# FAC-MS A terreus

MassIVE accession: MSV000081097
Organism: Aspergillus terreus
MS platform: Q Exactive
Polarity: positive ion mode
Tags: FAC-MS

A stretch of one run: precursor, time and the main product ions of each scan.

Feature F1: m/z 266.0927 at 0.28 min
# Dominant (> 50 %)
249.066
# Intermediate (10–50 %)
98.985,266.093
# Minor (≤ 10 %)
250.070

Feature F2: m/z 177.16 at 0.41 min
# Dominant (> 50 %)
149.024
# Intermediate (10–50 %)
59.050,128.951
# Minor (≤ 10 %)
107.086,121.102,135.946,150.027

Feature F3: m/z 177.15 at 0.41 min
# Dominant (> 50 %)
149.023
# Intermediate (10–50 %)
59.050,128.951
# Minor (≤ 10 %)
121.102,135.946,150.027

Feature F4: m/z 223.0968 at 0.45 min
# Dominant (> 50 %)
149.024
# Intermediate (10–50 %)
113.964,141.959,177.055
# Minor (≤ 10 %)
150.027

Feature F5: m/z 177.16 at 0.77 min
# Dominant (> 50 %)
149.024
# Intermediate (10–50 %)
59.050,128.951
# Minor (≤ 10 %)
121.102,135.946,150.027

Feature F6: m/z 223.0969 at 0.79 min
# Dominant (> 50 %)
149.024
# Intermediate (10–50 %)
113.964,141.959,177.055

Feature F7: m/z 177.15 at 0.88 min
# Dominant (> 50 %)
149.024
# Intermediate (10–50 %)
59.050,128.951
# Minor (≤ 10 %)
121.102,135.946,150.027

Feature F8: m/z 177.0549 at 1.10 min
# Dominant (> 50 %)
149.024
# Intermediate (10–50 %)
59.050,128.951
# Minor (≤ 10 %)
121.102,135.946,150.027

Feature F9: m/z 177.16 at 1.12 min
# Dominant (> 50 %)
149.023
# Intermediate (10–50 %)
59.050,128.951,177.164
# Minor (≤ 10 %)
121.101,135.945,150.027

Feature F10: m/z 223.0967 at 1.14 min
# Dominant (> 50 %)
149.024
# Intermediate (10–50 %)
113.964,141.959,177.055
# Minor (≤ 10 %)
150.027,159.969

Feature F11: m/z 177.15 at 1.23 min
# Dominant (> 50 %)
149.023
# Intermediate (10–50 %)
59.050,128.951
# Minor (≤ 10 %)
121.102,135.946,150.027

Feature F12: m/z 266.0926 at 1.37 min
# Dominant (> 50 %)
249.066
# Intermediate (10–50 %)
98.985,266.093
# Minor (≤ 10 %)
250.070

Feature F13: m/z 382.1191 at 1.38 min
# Dominant (> 50 %)
105.034,249.066
# Intermediate (10–50 %)
134.060,364.108,382.119
# Minor (≤ 10 %)
250.070,338.129

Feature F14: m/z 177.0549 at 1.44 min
# Dominant (> 50 %)
149.023
# Intermediate (10–50 %)
59.050,128.951
# Minor (≤ 10 %)
121.101,135.946,150.027

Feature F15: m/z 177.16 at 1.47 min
# Dominant (> 50 %)
149.023
# Intermediate (10–50 %)
59.050,128.951
# Minor (≤ 10 %)
121.101,135.945,150.027,177.164

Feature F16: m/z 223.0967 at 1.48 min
# Dominant (> 50 %)
149.024
# Intermediate (10–50 %)
141.959,177.055
# Minor (≤ 10 %)
113.964,150.027

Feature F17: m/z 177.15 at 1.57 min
# Dominant (> 50 %)
149.024
# Intermediate (10–50 %)
59.050,128.951
# Minor (≤ 10 %)
121.102,135.946,150.027

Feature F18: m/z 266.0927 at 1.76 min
# Dominant (> 50 %)
249.066
# Intermediate (10–50 %)
98.985,266.093
# Minor (≤ 10 %)
250.070

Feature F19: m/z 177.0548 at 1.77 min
# Dominant (> 50 %)
149.024
# Intermediate (10–50 %)
59.050,128.951
# Minor (≤ 10 %)
121.102,135.946,150.027

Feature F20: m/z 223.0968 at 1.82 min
# Dominant (> 50 %)
149.024
# Intermediate (10–50 %)
141.959,177.055
# Minor (≤ 10 %)
113.964,150.027

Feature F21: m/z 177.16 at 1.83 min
# Dominant (> 50 %)
149.023
# Intermediate (10–50 %)
59.050,128.951,177.164
# Minor (≤ 10 %)
121.102,135.946,150.027

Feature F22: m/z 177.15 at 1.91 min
# Dominant (> 50 %)
149.024
# Intermediate (10–50 %)
59.050,128.951
# Minor (≤ 10 %)
121.102,135.946,150.027

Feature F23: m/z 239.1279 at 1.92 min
# Dominant (> 50 %)
105.034,163.076
# Intermediate (10–50 %)
59.050,91.055
# Minor (≤ 10 %)
89.060,149.060,164.079

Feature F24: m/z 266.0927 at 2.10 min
# Dominant (> 50 %)
249.066
# Intermediate (10–50 %)
98.985,266.093
# Minor (≤ 10 %)
250.070

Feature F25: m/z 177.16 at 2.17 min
# Dominant (> 50 %)
149.024
# Intermediate (10–50 %)
59.050
# Minor (≤ 10 %)
121.102,128.951,135.946,150.027

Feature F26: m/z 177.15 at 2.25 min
# Dominant (> 50 %)
149.024
# Intermediate (10–50 %)
59.050
# Minor (≤ 10 %)
121.102,128.951,150.027

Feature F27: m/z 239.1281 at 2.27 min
# Dominant (> 50 %)
105.034,163.075
# Intermediate (10–50 %)
59.050,91.055
# Minor (≤ 10 %)
89.060,164.079

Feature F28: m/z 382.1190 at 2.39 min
# Dominant (> 50 %)
105.034,249.066
# Intermediate (10–50 %)
134.060,364.108,382.119
# Minor (≤ 10 %)
106.037,250.070,338.129

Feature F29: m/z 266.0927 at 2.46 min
# Dominant (> 50 %)
249.066
# Intermediate (10–50 %)
98.985,266.093
# Minor (≤ 10 %)
177.091,250.070

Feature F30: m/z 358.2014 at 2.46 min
# Dominant (> 50 %)
91.055,149.024
# Intermediate (10–50 %)
87.045,115.039
# Minor (≤ 10 %)
57.071,213.185

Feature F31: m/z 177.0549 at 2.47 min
# Dominant (> 50 %)
149.024
# Intermediate (10–50 %)
59.050
# Minor (≤ 10 %)
121.102,128.951,150.027

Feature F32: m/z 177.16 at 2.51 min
# Dominant (> 50 %)
149.023
# Intermediate (10–50 %)
59.050,128.951,177.164
# Minor (≤ 10 %)
121.101,135.946,150.027

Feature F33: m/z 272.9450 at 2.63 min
# Dominant (> 50 %)
90.977
# Intermediate (10–50 %)
221.931
# Minor (≤ 10 %)
84.081,118.972,185.129,192.139,199.133,204.051,204.928,204.958,249.926

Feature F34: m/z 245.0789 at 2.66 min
# Dominant (> 50 %)
90.977
# Intermediate (10–50 %)
62.983,203.077,204.051,220.982,221.931,221.983,245.079
# Minor (≤ 10 %)
81.071,95.086,129.988,132.004,175.081,202.971,203.972,204.078,217.129,222.062

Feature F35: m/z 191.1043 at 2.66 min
# Dominant (> 50 %)
110.009,128.020
# Intermediate (10–50 %)
105.964
# Minor (≤ 10 %)
82.015,100.025,146.030,149.024,149.953,191.105

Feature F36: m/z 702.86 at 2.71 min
# Dominant (> 50 %)
226.952
# Intermediate (10–50 %)
90.977,158.964

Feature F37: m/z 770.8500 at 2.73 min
# Dominant (> 50 %)
226.952
# Intermediate (10–50 %)
90.977,158.964

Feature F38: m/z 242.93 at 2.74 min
# Dominant (> 50 %)
106.951,210.076,218.984
# Intermediate (10–50 %)
62.983,90.977,200.973,201.974,219.985
# Minor (≤ 10 %)
95.086,107.967,129.988,175.034,182.963,211.080,225.066

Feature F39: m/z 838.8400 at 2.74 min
# Dominant (> 50 %)
226.952
# Intermediate (10–50 %)
90.977,158.964
# Minor (≤ 10 %)
362.926

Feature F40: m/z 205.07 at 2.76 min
# Dominant (> 50 %)
205.069
# Intermediate (10–50 %)
90.977,149.024
# Minor (≤ 10 %)
57.071,163.940,187.144

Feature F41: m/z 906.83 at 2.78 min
# Dominant (> 50 %)
226.952
# Intermediate (10–50 %)
90.977,158.964
# Minor (≤ 10 %)
362.926

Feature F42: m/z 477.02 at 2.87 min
# Dominant (> 50 %)
90.977,158.964
# Intermediate (10–50 %)
206.046,226.952,227.050
# Minor (≤ 10 %)
204.957,205.068,272.945,295.025,295.038,335.017

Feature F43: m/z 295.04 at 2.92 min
# Dominant (> 50 %)
90.977,227.050
# Intermediate (10–50 %)
158.964
# Minor (≤ 10 %)
157.050

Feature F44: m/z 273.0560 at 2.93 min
# Dominant (> 50 %)
205.068
# Intermediate (10–50 %)
206.046,227.050
# Minor (≤ 10 %)
156.042,206.072

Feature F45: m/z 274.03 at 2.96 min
# Dominant (> 50 %)
205.069,206.046
# Intermediate (10–50 %)
206.071,227.050
# Minor (≤ 10 %)
146.972,156.042

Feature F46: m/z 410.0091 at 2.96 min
# Dominant (> 50 %)
206.046
# Intermediate (10–50 %)
90.977,227.050
# Minor (≤ 10 %)
158.964

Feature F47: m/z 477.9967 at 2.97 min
# Dominant (> 50 %)
206.046
# Intermediate (10–50 %)
90.977,158.964,226.952,227.050

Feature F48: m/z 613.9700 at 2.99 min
# Dominant (> 50 %)
206.046
# Intermediate (10–50 %)
90.977,226.952
# Minor (≤ 10 %)
158.964,227.050

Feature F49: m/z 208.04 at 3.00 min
# Dominant (> 50 %)
140.068,208.042
# Intermediate (10–50 %)
86.097,146.972,148.968,166.084
# Minor (≤ 10 %)
74.097,84.960,87.101,104.108,147.976,148.977

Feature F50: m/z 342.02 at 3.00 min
# Dominant (> 50 %)
206.046
# Intermediate (10–50 %)
205.069,227.050
# Minor (≤ 10 %)
146.972

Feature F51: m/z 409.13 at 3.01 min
# Dominant (> 50 %)
206.046
# Intermediate (10–50 %)
90.977,227.050
# Minor (≤ 10 %)
158.964

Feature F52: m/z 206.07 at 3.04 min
# Dominant (> 50 %)
86.097,146.972
# Intermediate (10–50 %)
206.071
# Minor (≤ 10 %)
126.089

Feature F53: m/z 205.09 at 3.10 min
# Dominant (> 50 %)
85.029,86.097,146.972
# Intermediate (10–50 %)
60.082,145.050,149.024
# Minor (≤ 10 %)
86.032,126.089

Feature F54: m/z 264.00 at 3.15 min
# Dominant (> 50 %)
206.046
# Intermediate (10–50 %)
80.949,205.069
# Minor (≤ 10 %)
146.973

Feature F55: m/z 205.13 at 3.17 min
# Dominant (> 50 %)
85.029,146.972
# Intermediate (10–50 %)
60.082,86.032,86.097,145.050,205.127
# Minor (≤ 10 %)
126.089,149.024

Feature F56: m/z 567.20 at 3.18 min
# Dominant (> 50 %)
104.108,206.046
# Intermediate (10–50 %)
287.164
# Minor (≤ 10 %)
389.103

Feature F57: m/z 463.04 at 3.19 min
# Dominant (> 50 %)
222.020
# Intermediate (10–50 %)
104.108,206.046
# Minor (≤ 10 %)
221.019,223.024,280.092

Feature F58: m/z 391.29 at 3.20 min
# Dominant (> 50 %)
149.024,206.046,208.042
# Intermediate (10–50 %)
207.050,208.050
# Minor (≤ 10 %)
71.086,146.972,209.045

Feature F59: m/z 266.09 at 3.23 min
# Dominant (> 50 %)
206.046,249.066
# Intermediate (10–50 %)
208.042,266.093
# Minor (≤ 10 %)
82.946,98.985,146.972,184.064,205.069,207.050,250.070

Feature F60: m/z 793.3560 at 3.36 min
# Dominant (> 50 %)
206.046,380.140,491.209
# Intermediate (10–50 %)
222.020,299.118,327.113,379.156,389.103,393.161,397.167,439.166,457.177,509.219,618.271
# Minor (≤ 10 %)
104.107,474.184,604.258,645.282

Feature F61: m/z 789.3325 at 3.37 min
# Dominant (> 50 %)
369.135,426.157
# Intermediate (10–50 %)
206.046,341.139,389.103,428.136,456.169,485.194,495.179,513.189,582.210,600.221
# Minor (≤ 10 %)
104.108,184.064,325.145,410.127,438.158,572.225

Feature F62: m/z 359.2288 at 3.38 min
# Dominant (> 50 %)
199.145
# Intermediate (10–50 %)
84.082,130.087
# Minor (≤ 10 %)
85.029,110.097,116.071,184.064,200.148,215.139,258.182

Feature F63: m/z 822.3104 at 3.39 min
# Dominant (> 50 %)
206.046,265.064,293.059
# Intermediate (10–50 %)
104.108,229.028,263.048,267.080,281.058,295.074,309.054,311.069,339.064,346.084,348.101,361.095,364.096,423.122,469.129

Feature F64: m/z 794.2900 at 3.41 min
# Dominant (> 50 %)
380.140,491.209
# Intermediate (10–50 %)
206.046,299.118,327.113,354.125,379.156,381.143,393.160,397.168,439.165,457.177,492.213,509.219,510.224,618.273,646.268,794.285

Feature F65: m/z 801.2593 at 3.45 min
# Dominant (> 50 %)
398.089
# Intermediate (10–50 %)
206.046,281.150,370.094,455.111,629.179
# Minor (≤ 10 %)
70.066,104.108,268.038,370.057,457.090,457.123,485.124,542.142,611.164

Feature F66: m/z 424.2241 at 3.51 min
# Dominant (> 50 %)
244.134
# Intermediate (10–50 %)
124.040,190.087,245.137,367.165
# Minor (≤ 10 %)
368.169

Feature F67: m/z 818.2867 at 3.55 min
# Dominant (> 50 %)
398.089,455.111
# Intermediate (10–50 %)
70.066,369.136,370.094,399.092,426.158,485.123,542.143,629.174
# Minor (≤ 10 %)
104.108,457.090,457.127,513.192,524.133,600.222,611.164

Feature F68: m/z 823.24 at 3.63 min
# Dominant (> 50 %)
265.064,293.058,311.069
# Intermediate (10–50 %)
227.012,229.027,263.048,266.070,282.054,283.074,294.062,295.074,321.053,339.064,346.084,363.111,364.095,423.122,469.127

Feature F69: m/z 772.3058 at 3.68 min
# Dominant (> 50 %)
369.135,426.157
# Intermediate (10–50 %)
341.140,370.138,398.126,428.137,438.158,456.167,485.195,513.189,582.209,600.221
# Minor (≤ 10 %)
86.061,325.145,341.105,398.163,428.172,495.177

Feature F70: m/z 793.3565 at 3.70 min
# Dominant (> 50 %)
380.140,397.167,491.209,618.271
# Intermediate (10–50 %)
299.119,327.113,379.156,393.161,439.166,457.178,509.221,604.254,620.252,645.284,646.270,681.304,793.358
# Minor (≤ 10 %)
663.295

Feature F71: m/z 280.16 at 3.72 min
# Dominant (> 50 %)
149.023,235.144
# Intermediate (10–50 %)
150.027
# Minor (≤ 10 %)
57.071,60.082,134.060

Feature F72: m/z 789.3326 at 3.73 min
# Dominant (> 50 %)
369.135,426.158,600.221
# Intermediate (10–50 %)
341.140,428.137,438.158,456.168,513.190,582.210
# Minor (≤ 10 %)
86.061,325.146,398.124,398.163,428.174,485.193,495.179,564.199,572.226

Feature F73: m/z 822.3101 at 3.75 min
# Dominant (> 50 %)
265.064,293.059,311.069
# Intermediate (10–50 %)
229.028,263.048,267.079,282.054,283.074,295.075,321.054,323.069,339.063,346.084,348.101,361.095,364.095,423.122,469.127

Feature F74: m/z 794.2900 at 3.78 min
# Dominant (> 50 %)
380.139,491.209,509.219
# Intermediate (10–50 %)
299.119,327.113,379.156,381.144,382.154,393.161,397.167,439.166,457.177,492.209,618.271,619.276,620.256,646.268,794.291
